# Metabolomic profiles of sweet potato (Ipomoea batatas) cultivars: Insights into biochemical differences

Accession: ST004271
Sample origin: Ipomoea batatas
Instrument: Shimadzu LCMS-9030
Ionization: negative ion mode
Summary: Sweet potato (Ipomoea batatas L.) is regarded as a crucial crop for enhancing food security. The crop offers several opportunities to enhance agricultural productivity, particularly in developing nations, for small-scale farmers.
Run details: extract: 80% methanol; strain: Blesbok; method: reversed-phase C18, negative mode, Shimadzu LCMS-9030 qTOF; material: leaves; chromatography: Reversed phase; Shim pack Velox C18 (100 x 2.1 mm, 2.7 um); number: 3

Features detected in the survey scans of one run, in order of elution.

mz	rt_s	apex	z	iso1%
627.889	31	1.7e3	-	-
656.883	31	1.6e3	-	-
629.888	31	1.6e3	-	-
788.871	31	1.5e3	1	71
701.888	31	1.1e3	-	-
614.901	31	9.3e2	-	-
845.360	31	9.1e2	2	129
760.876	31	2.0e3	1	73
874.854	31	1.9e3	-	-
758.876	31	1.6e3	-	-
817.865	31	1.6e3	1	49
674.888	31	1.5e3	1	67
988.838	31	1.4e3	1	65
645.896	31	1.3e3	-	-
901.851	31	1.3e3	-	-
816.869	31	1.2e3	-	-
616.900	31	1.1e3	-	-
742.871	31	9.9e2	1	69
872.857	31	9.4e2	-	-
673.891	31	9.3e2	-	-
586.905	32	3.4e3	-	-
628.887	32	2.1e3	-	-
730.880	32	1.7e3	1	75
787.872	32	1.5e3	-	-
630.887	32	1.4e3	-	-
931.845	32	1.2e3	-	-
847.858	32	1.1e3	-	-
488.904	32	9.9e2	-	-
561.910	32	1.1e3	-	-
557.888	32	3.6e3	-	-
670.865	32	2.4e3	-	-
672.865	32	2.2e3	-	-
671.862	32	1.7e3	-	-
596.863	32	1.1e3	-	-
510.882	32	2.4e3	-	-
756.842	32	2.1e3	-	-
470.901	32	2.1e3	-	-
512.881	32	2.1e3	-	-
511.882	32	1.4e3	-	-
398.898	32	1.4e3	-	-
530.890	32	9.4e2	-	-
640.847	32	2.8e3	-	-
526.866	32	2.7e3	1	50
642.847	32	2.6e3	-	-
396.901	32	2.4e3	-	-
728.830	32	1.5e3	-	-
668.844	32	1.4e3	-	-
590.838	32	1.4e3	1	58
471.903	32	1.2e3	-	-
397.902	32	1.1e3	-	-
669.846	32	1.0e3	-	-
752.804	32	1.0e3	-	-
446.904	32	9.4e2	-	-
356.920	33	2.5e3	-	-
278.916	33	1.9e3	-	-
476.859	33	1.7e3	-	-
478.857	33	1.4e3	-	-
562.819	33	1.3e3	-	-
357.922	33	1.3e3	-	-
130.983	33	1.2e3	-	-
646.780	33	1.1e3	-	-
676.799	33	1.0e3	-	-
216.969	33	9.5e2	-	-
638.825	33	2.1e3	-	-
560.821	33	2.1e3	-	-
722.786	33	1.5e3	1	56
362.878	33	1.5e3	-	-
644.782	33	1.3e3	-	-
444.879	33	1.3e3	-	-
358.918	33	1.1e3	-	-
382.136	33	2.9e3	1	18
608.805	33	2.7e3	1	31
446.840	33	2.1e3	-	-
336.130	33	1.7e3	-	-
530.802	33	1.4e3	-	-
694.767	33	1.2e3	-	-
614.761	33	1.1e3	-	-
164.935	33	1.1e3	-	-
692.766	33	1.0e3	-	-
248.897	33	2.0e3	-	-
430.854	33	1.5e3	-	-
416.821	33	1.5e3	-	-
332.859	33	1.4e3	-	-
514.815	33	1.3e3	-	-
600.777	33	1.2e3	-	-
289.949	33	1.2e3	-	-
682.738	33	9.9e2	-	-
494.824	33	9.1e2	-	-
400.835	33	2.2e3	-	-
148.949	33	1.5e3	-	-
296.882	33	1.3e3	-	-
401.016	34	1.7e3	-	-
316.872	34	1.7e3	-	-
402.832	34	1.2e3	-	-
318.870	34	1.1e3	-	-
128.959	34	2.6e3	-	-
545.114	34	1.9e3	-	-
427.853	34	1.4e3	-	-
232.911	34	1.3e3	-	-
286.854	34	1.0e3	-	-
535.084	34	1.2e3	-	-
118.930	34	1.0e3	-	-
145.949	35	1.5e3	-	-
162.940	35	2.1e3	-	-
461.048	35	2.9e3	1	24
220.082	35	1.3e3	-	-
104.035	35	1.1e3	-	-
299.098	35	3.0e3	-	-
253.093	35	2.6e3	-	-
275.018	35	1.3e3	-	-
191.138	35	9.2e2	-	-
488.067	35	1.1e3	-	-
113.024	35	9.8e2	-	-
446.152	36	1.7e3	-	-
473.162	36	1.3e3	-	-
135.920	36	1.2e3	-	-
460.167	36	1.1e3	-	-
105.019	36	9.3e2	-	-
119.035	36	9.0e2	-	-
447.137	36	2.2e3	-	-
146.045	36	1.6e3	-	-
276.033	36	1.4e3	-	-
264.989	36	1.6e3	-	-
149.045	36	1.3e3	-	-
291.067	36	1.2e3	-	-
491.162	36	1.1e3	-	-
401.131	36	2.0e3	1	31
289.070	36	3.4e3	-	-
607.106	36	1.2e3	-	-
453.016	37	2.4e3	-	-
339.017	37	9.3e2	-	-
316.089	37	1.7e3	-	-
445.157	37	1.2e3	-	-
480.036	37	1.1e3	-	-
601.072	37	1.0e3	-	-
488.163	37	9.6e2	-	-
478.037	37	2.5e3	-	-
395.061	37	1.3e3	-	-
549.168	37	1.3e3	-	-
536.181	37	9.4e2	-	-
193.061	38	3.0e3	-	-
415.042	38	1.7e3	-	-
191.258	38	9.4e2	-	-
451.019	38	2.8e3	1	18
507.157	38	2.5e3	-	-
475.131	38	1.7e3	-	-
385.125	38	1.2e3	-	-
529.144	38	1.1e3	-	-
551.971	38	9.2e2	-	-
404.223	38	3.1e3	-	-
601.177	38	1.6e3	-	-
404.235	39	1.6e3	-	-
377.218	39	1.2e3	-	-
513.014	39	1.0e3	-	-
191.296	39	9.8e2	-	-
291.049	39	1.6e3	-	-
363.034	39	2.0e3	-	-
571.093	39	1.9e3	-	-
254.052	39	3.5e3	-	-
245.043	39	1.8e3	-	-
110.985	39	1.5e3	-	-
267.072	39	1.3e3	-	-
237.062	39	1.2e3	-	-
365.077	39	2.4e3	-	-
707.019	39	9.6e2	-	-
191.384	39	9.4e2	-	-
528.143	40	3.4e3	-	-
195.051	40	2.0e3	-	-
191.151	40	1.8e3	-	-
452.967	40	1.7e3	-	-
337.078	40	1.5e3	-	-
259.023	40	1.3e3	-	-
303.049	40	1.3e3	-	-
333.060	40	3.5e3	-	-
191.208	40	1.2e3	-	-
223.046	40	1.1e3	-	-
273.038	40	1.1e3	-	-
226.996	40	1.9e3	-	-
241.012	40	1.3e3	-	-
291.971	40	1.0e3	-	-
645.026	40	9.1e2	-	-
421.040	41	2.8e3	-	-
391.106	41	2.5e3	-	-
181.071	41	1.6e3	-	-
415.006	41	1.3e3	-	-
377.050	41	1.1e3	-	-
254.015	41	1.7e3	-	-
496.916	41	1.6e3	-	-
142.998	41	9.2e2	-	-
435.126	41	2.5e3	-	-
145.014	42	1.5e3	-	-
219.014	42	1.2e3	-	-
289.030	42	1.2e3	-	-
550.932	42	9.5e2	-	-
101.024	42	9.2e2	-	-
329.927	42	1.7e3	-	-
547.039	42	1.5e3	-	-
356.927	42	9.7e2	-	-
112.012	43	1.4e3	-	-
540.945	43	1.1e3	-	-
362.998	43	2.0e3	-	-
594.885	43	1.3e3	-	-
454.973	43	9.8e2	-	-
433.003	43	2.0e3	-	-
239.077	43	1.8e3	-	-
556.929	43	2.1e3	-	-
442.975	43	1.8e3	-	-
452.972	43	1.5e3	-	-
435.959	43	1.1e3	-	-
578.901	43	1.0e3	-	-
364.900	44	1.9e3	-	-
688.943	44	9.7e2	-	-
400.954	44	9.4e2	-	-
565.049	44	1.3e3	-	-
462.872	44	9.7e2	-	-
460.959	44	1.1e3	-	-
318.971	44	9.1e2	-	-
405.020	44	2.2e3	-	-
326.944	45	2.8e3	-	-
371.883	45	1.1e3	-	-
319.054	45	1.0e3	-	-
129.019	46	2.3e3	-	-
405.023	46	1.5e3	-	-
134.047	46	1.0e3	-	-
326.981	47	1.5e3	-	-
221.030	47	1.1e3	-	-
117.019	47	1.0e3	-	-
289.033	47	1.3e3	-	-
318.059	47	1.5e3	-	-
319.008	47	1.0e3	-	-
205.035	47	3.3e3	-	-
459.137	48	1.1e3	-	-
242.055	48	1.0e3	-	-
505.142	48	1.5e3	-	-
441.078	48	1.2e3	-	-
337.045	49	9.8e2	-	-
440.082	49	2.0e3	-	-
147.030	49	1.8e3	-	-
484.017	50	1.4e3	-	-
513.115	50	2.6e3	-	-
405.064	50	1.0e3	-	-
432.108	50	1.4e3	-	-
191.121	51	9.8e2	-	-
333.963	51	9.6e2	-	-
467.051	52	1.0e3	-	-
389.119	52	9.4e2	-	-
471.077	53	1.3e3	-	-
242.067	53	1.1e3	-	-
457.068	53	2.0e3	-	-
297.098	54	1.4e3	-	-
449.094	54	1.3e3	-	-
415.147	54	1.3e3	-	-
545.128	54	1.2e3	-	-
133.050	54	1.0e3	-	-
462.155	54	9.7e2	-	-
360.102	55	2.0e3	-	-
422.094	55	1.3e3	-	-
355.125	56	1.7e3	-	-
309.119	56	2.5e3	-	-
372.103	56	1.8e3	-	-
501.147	56	1.6e3	-	-
301.093	56	1.1e3	-	-
453.114	56	9.6e2	-	-
345.084	60	1.0e3	-	-
429.089	61	2.3e3	-	-
311.078	62	1.2e3	-	-
395.068	63	1.0e3	-	-
395.029	64	3.1e3	-	-
300.021	64	1.5e3	-	-
282.010	65	1.3e3	-	-
274.999	65	9.2e2	-	-
164.072	66	1.8e3	-	-
273.002	67	1.8e3	-	-
325.114	67	1.2e3	-	-
315.073	68	2.1e3	-	-
463.110	69	1.7e3	-	-
342.092	72	1.4e3	-	-
439.080	72	1.0e3	-	-
504.145	72	9.8e2	-	-
417.200	74	2.0e3	1	25
431.118	75	1.4e3	-	-
311.135	75	9.8e2	-	-
299.078	76	1.5e3	-	-
503.141	76	3.2e3	-	-
374.073	77	1.2e3	-	-
347.055	77	9.4e2	-	-
353.201	77	2.4e3	-	-
420.145	78	1.9e3	-	-
370.087	78	1.7e3	-	-
353.293	79	1.2e3	-	-
377.080	79	1.2e3	-	-
438.065	79	1.0e3	-	-
218.103	79	3.6e3	-	-
353.431	80	1.5e3	-	-
465.066	81	2.5e3	-	-
353.383	81	1.6e3	-	-
353.305	81	1.1e3	-	-
495.995	81	2.6e3	-	-
353.332	82	9.6e2	-	-
353.412	82	9.2e2	-	-
353.674	82	1.1e3	-	-
353.632	82	1.2e3	-	-
135.045	82	1.2e3	-	-
391.044	83	3.5e3	-	-
353.649	83	1.7e3	-	-
433.100	83	3.4e3	1	26
353.798	83	1.0e3	-	-
377.078	83	1.5e3	-	-
539.118	83	9.1e2	-	-
354.345	84	1.3e3	-	-
354.484	84	9.9e2	-	-
746.144	84	1.3e3	-	-
353.579	84	9.3e2	-	-
707.348	84	1.0e3	-	-
353.485	85	1.3e3	-	-
315.109	85	1.2e3	-	-
353.679	85	1.1e3	-	-
353.949	86	9.5e2	-	-
421.070	86	2.3e3	-	-
411.047	86	1.7e3	-	-
473.040	86	2.7e3	-	-
731.170	86	1.9e3	-	-
329.088	86	1.2e3	-	-
351.072	87	1.7e3	1	32
354.302	87	1.2e3	-	-
658.157	87	1.2e3	-	-
353.367	87	1.0e3	-	-
353.431	87	9.4e2	-	-
179.035	87	1.8e3	-	-
353.554	87	1.4e3	-	-
723.179	87	1.6e3	1	40
353.807	87	1.3e3	-	-
203.082	88	2.3e3	-	-
354.277	88	1.1e3	-	-
354.187	88	9.8e2	-	-
354.255	89	9.3e2	-	-
353.734	89	1.3e3	-	-
354.514	89	1.0e3	-	-
496.999	89	9.4e2	-	-
745.140	89	3.3e3	-	-
354.232	89	1.5e3	-	-
354.366	89	1.1e3	-	-
367.067	89	1.0e3	-	-
761.102	89	1.7e3	-	-
178.993	90	3.2e3	-	-
354.326	90	1.0e3	3	65
705.170	90	1.2e3	-	-
760.097	90	1.8e3	-	-
353.558	90	1.4e3	3	65
354.390	90	1.1e3	2	49
353.945	90	9.9e2	-	-
453.013	90	2.6e3	-	-
452.006	90	1.4e3	-	-
354.458	90	1.2e3	3	62
751.148	91	1.8e3	1	42
354.208	91	2.2e3	3	34
356.098	91	2.0e3	-	-
353.954	91	1.4e3	-	-
354.433	91	1.2e3	-	-
354.411	91	1.1e3	-	-
365.018	92	3.7e3	-	-
707.340	92	1.1e3	-	-
353.391	92	1.6e3	-	-
437.041	92	1.8e3	-	-
353.678	92	1.5e3	-	-
353.235	93	2.3e3	-	-
421.072	93	1.8e3	-	-
443.058	93	1.6e3	-	-
353.651	93	1.0e3	-	-
353.221	93	3.5e3	-	-
353.693	94	1.0e3	-	-
691.153	94	1.8e3	1	43
353.482	94	1.1e3	-	-
353.332	94	1.2e3	-	-
353.296	95	1.6e3	-	-
465.126	96	2.1e3	1	19
365.000	96	9.1e2	-	-
178.995	96	1.1e3	-	-
438.065	96	9.4e2	-	-
400.052	98	1.3e3	-	-
374.037	98	1.5e3	-	-
366.084	98	1.0e3	-	-
377.086	99	1.2e3	-	-
448.119	99	1.3e3	-	-
404.084	99	1.2e3	-	-
375.031	99	2.0e3	-	-
299.077	100	1.4e3	-	-
353.207	100	2.2e3	-	-
461.132	101	1.6e3	-	-
342.092	101	3.3e3	-	-
383.062	103	1.6e3	-	-
377.085	103	1.2e3	-	-
343.095	103	1.1e3	-	-
219.051	104	1.9e3	-	-
365.001	105	2.0e3	-	-
238.072	108	1.0e3	-	-
447.151	110	1.2e3	-	-
379.065	112	2.6e3	-	-
312.081	113	2.2e3	-	-
369.037	113	1.0e3	-	-
